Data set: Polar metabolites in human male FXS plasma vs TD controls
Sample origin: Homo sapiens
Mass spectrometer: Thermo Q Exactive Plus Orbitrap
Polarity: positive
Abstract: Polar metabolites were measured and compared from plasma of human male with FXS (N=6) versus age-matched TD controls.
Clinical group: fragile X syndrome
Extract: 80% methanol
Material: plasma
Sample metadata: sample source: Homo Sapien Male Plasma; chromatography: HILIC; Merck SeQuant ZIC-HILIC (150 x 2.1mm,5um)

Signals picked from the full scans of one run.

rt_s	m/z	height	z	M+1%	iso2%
13	135.092	3.3e4	-	-	-
15	146.137	4.6e4	-	-	-
19	208.022	9.3e4	-	-	-
19	393.297	4.2e4	-	-	-
19	196.097	3.1e4	-	-	-
19	224.103	2.9e4	-	-	-
20	145.108	1.1e5	-	-	-
20	136.067	5.0e4	-	-	-
20	223.165	4.4e4	-	-	-
20	207.113	3.6e4	-	-	-
20	339.311	3.0e4	-	-	-
22	147.080	3.1e4	-	-	-
23	82.066	4.3e4	-	-	-
23	195.076	4.2e4	-	-	-
23	150.055	3.6e4	-	-	-
23	113.090	3.3e4	-	-	-
23	163.050	3.2e4	-	-	-
25	118.082	1.1e5	-	-	-
25	381.079	7.1e4	-	-	-
25	178.114	6.8e4	-	-	-
25	228.123	4.0e4	-	-	-
25	156.065	3.9e4	-	-	-
25	252.144	3.7e4	-	-	-
25	143.034	3.6e4	-	-	-
25	161.128	3.3e4	-	-	-
25	283.165	3.2e4	-	-	-
26	98.984	4.1e4	-	-	-
28	239.211	5.3e4	-	-	-
28	444.123	4.7e4	-	-	-
28	124.052	4.2e4	-	-	-
28	157.045	3.9e4	-	-	-
28	139.988	3.6e4	-	-	-
28	184.097	3.0e4	-	-	-
29	139.098	4.1e4	-	-	-
29	203.139	4.0e4	-	-	-
29	178.086	3.8e4	-	-	-
30	128.082	3.8e5	-	-	-
30	215.139	3.8e4	-	-	-
30	87.044	3.4e4	-	-	-
30	119.118	3.3e4	-	-	-
30	269.211	2.6e4	-	-	-
32	227.139	4.9e4	-	-	-
32	353.206	3.6e4	-	-	-
32	173.103	3.5e4	-	-	-
33	226.118	3.9e4	-	-	-
36	393.297	4.1e4	-	-	-
38	185.038	2.9e4	-	-	-
39	178.133	6.9e4	-	-	-
39	188.129	4.0e4	-	-	-
39	101.060	3.7e4	-	-	-
39	236.103	3.4e4	-	-	-
39	243.134	3.1e4	-	-	-
39	522.596	2.9e4	-	-	-
41	137.107	4.3e4	-	-	-
42	130.154	5.9e4	-	-	-
42	144.138	3.8e4	-	-	-
42	268.118	3.5e4	-	-	-
44	206.103	5.6e4	-	-	-
44	177.138	5.1e4	-	-	-
44	251.248	4.5e4	-	-	-
44	182.165	3.4e4	-	-	-
45	122.085	5.4e4	-	-	-
45	170.092	5.0e4	-	-	-
45	209.148	3.6e4	-	-	-
45	191.092	3.6e4	-	-	-
45	214.984	3.5e4	-	-	-
45	116.090	3.4e4	-	-	-
46	172.169	3.8e4	-	-	-
46	168.102	2.9e4	-	-	-
48	119.118	4.6e4	-	-	-
48	196.097	4.4e4	-	-	-
48	210.196	4.0e4	-	-	-
49	237.164	4.8e4	-	-	-
49	209.013	4.3e4	-	-	-
49	175.090	4.1e4	-	-	-
49	165.077	3.9e4	-	-	-
49	438.378	3.4e4	-	-	-
51	130.154	7.0e4	-	-	-
51	142.105	4.6e4	-	-	-
51	91.095	4.5e4	-	-	-
51	208.133	4.5e4	-	-	-
51	233.092	4.3e4	-	-	-
51	128.090	4.1e4	-	-	-
51	551.631	4.1e4	-	-	-
51	204.123	4.0e4	-	-	-
51	369.428	3.8e4	-	-	-
51	169.068	3.6e4	-	-	-
51	120.056	3.5e4	-	-	-
52	122.071	1.1e5	-	-	-
52	172.112	5.9e4	-	-	-
52	328.295	4.9e4	-	-	-
52	178.086	4.2e4	-	-	-
52	245.149	3.9e4	-	-	-
52	252.144	3.7e4	-	-	-
54	208.022	1.3e5	-	-	-
54	118.082	9.5e4	-	-	-
54	241.118	4.2e4	-	-	-
54	158.040	4.1e4	-	-	-
54	175.098	3.8e4	-	-	-
54	164.118	3.7e4	-	-	-
